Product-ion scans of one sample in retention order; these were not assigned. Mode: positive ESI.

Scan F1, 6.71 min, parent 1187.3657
'1187.3562' '732'; '808.5828' '578'; '806.5660' '512'; '785.5869' '308'; '784.5854' '999'; '782.5703' '181'; '772.5883' '202'; '759.5721' '214'; '758.5695' '430'; '184.0738' '202'

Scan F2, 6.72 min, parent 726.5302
'726.5336' '999'; '708.5257' '19'; '585.5187' '179'; '485.2869' '18'; '366.2677' '48'; '365.2636' '95'; '364.2611' '59'; '363.2804' '124'; '362.2776' '152'; '361.2727' '85'

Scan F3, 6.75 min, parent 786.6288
'784.0748' '48'; '186.0779' '159'; '185.0765' '400'; '184.0732' '999'

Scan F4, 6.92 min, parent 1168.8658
'1168.8666' '211'; '785.5868' '171'; '784.5830' '539'; '783.5756' '133'; '782.5709' '190'; '761.5871' '256'; '760.5818' '999'; '759.5695' '99'; '758.5719' '170'; '184.0732' '169'

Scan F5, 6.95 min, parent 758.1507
'184.0735' '999'

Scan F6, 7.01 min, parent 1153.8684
'1153.8602' '72'; '811.6051' '60'; '810.6011' '65'; '787.6096' '250'; '786.5991' '437'; '784.5783' '53'; '762.5846' '104'; '761.5849' '619'; '760.5878' '999'; '184.0738' '224'

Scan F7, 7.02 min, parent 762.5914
'762.5870' '999'; '760.1528' '13'; '186.0778' '58'; '185.0765' '131'; '184.0732' '317'

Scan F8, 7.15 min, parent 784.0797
'763.5894' '45'; '762.5931' '83'; '761.5873' '69'; '760.5792' '46'; '184.0733' '999'

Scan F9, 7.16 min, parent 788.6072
'788.6008' '999'; '786.0845' '22'; '186.0777' '64'; '185.0763' '142'; '184.0729' '285'; '125.0000' '13'

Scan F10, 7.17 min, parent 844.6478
'844.6400' '239'; '786.6002' '999'; '184.0731' '173'

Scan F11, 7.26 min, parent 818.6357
'810.5999' '94'; '760.5843' '716'; '184.0735' '999'

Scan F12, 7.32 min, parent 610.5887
'610.5838' '999'; '593.5093' '85'; '593.4637' '35'; '575.4924' '436'; '534.5271' '69'; '338.2654' '31'; '314.2751' '82'; '313.2701' '32'; '312.2614' '51'; '59.0624' '218'

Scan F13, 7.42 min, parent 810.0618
'788.6052' '48'; '787.6038' '46'; '184.0738' '999'

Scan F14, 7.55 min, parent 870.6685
'870.6610' '262'; '812.6150' '999'; '184.0731' '134'

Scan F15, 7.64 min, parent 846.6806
'788.6155' '999'; '184.0727' '210'

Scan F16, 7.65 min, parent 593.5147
'575.5798' '118'; '575.5510' '176'; '575.5090' '999'; '575.4890' '911'; '337.2847' '90'; '337.2665' '300'; '313.2818' '173'; '313.2632' '87'; '280.2571' '41'

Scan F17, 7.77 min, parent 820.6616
'762.5987' '999'; '761.5403' '44'; '184.0733' '347'

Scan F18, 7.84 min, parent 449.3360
'449.3376' '999'; '419.3138' '428'; '410.3053' '64'; '250.2495' '39'; '162.9453' '62'; '59.0624' '972'

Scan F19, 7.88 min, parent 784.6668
'784.6562' '315'; '766.6514' '999'; '725.5081' '238'; '622.6109' '62'; '604.5959' '478'; '601.5134' '169'; '586.5883' '116'; '579.5350' '91'; '264.2690' '224'; '184.0726' '524'

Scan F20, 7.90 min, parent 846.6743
'788.6138' '999'; '184.0729' '195'

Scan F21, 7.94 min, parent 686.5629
'686.5668' '999'; '669.5439' '451'; '669.5056' '78'; '651.5322' '790'; '613.4871' '63'; '387.2914' '99'; '342.0037' '61'; '341.3047' '480'; '339.2918' '472'; '313.2630' '147'

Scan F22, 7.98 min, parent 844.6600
'786.5980' '999'; '785.5496' '112'; '184.0742' '162'

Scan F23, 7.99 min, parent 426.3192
'426.3202' '999'; '417.3141' '141'; '411.3204' '28'; '404.3148' '8'; '346.2138' '8'; '264.2711' '60'; '162.9474' '141'; '136.9347' '34'; '77.0394' '7'

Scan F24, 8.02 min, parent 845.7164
'845.7167' '153'; '787.6669' '999'; '184.0734' '204'

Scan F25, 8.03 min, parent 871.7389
'871.7340' '145'; '813.6818' '999'; '184.0736' '183'

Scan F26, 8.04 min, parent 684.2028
'684.2021' '999'; '429.0888' '330'; '400.9865' '22'; '359.0281' '17'; '355.0704' '130'; '341.0174' '204'; '281.0517' '40'; '266.9987' '21'; '221.0835' '52'; '207.0322' '22'

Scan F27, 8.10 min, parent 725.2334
'725.2260' '999'; '666.4642' '76'; '643.5501' '81'; '643.5087' '176'; '542.4819' '106'; '426.8276' '44'; '413.2677' '54'; '357.2036' '40'; '335.1275' '217'; '59.0637' '176'

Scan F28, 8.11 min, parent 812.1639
'812.1560' '386'; '810.6494' '310'; '809.6446' '252'; '788.6649' '204'; '787.6636' '231'; '777.5934' '79'; '752.5811' '78'; '751.5757' '82'; '750.5710' '94'; '184.0733' '999'

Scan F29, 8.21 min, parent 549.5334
'532.4816' '165'; '476.4174' '999'; '475.4153' '148'; '420.3560' '783'; '419.3519' '271'; '168.0734' '85'; '167.0703' '261'; '150.0631' '165'; '149.0601' '495'; '107.0493' '199'

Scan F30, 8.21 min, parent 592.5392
'592.5344' '999'; '476.4230' '201'; '417.3222' '94'; '60.0661' '113'; '59.0746' '35'; '59.0637' '116'

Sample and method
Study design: Lipidomics of retinal exudates in Coats disease, comparing subretinal fluid and cyst/blood-derived material with plasma from patients and a control. Pooled plasma, lipid standards and experiment pools serve as quality and reference samples.
Sample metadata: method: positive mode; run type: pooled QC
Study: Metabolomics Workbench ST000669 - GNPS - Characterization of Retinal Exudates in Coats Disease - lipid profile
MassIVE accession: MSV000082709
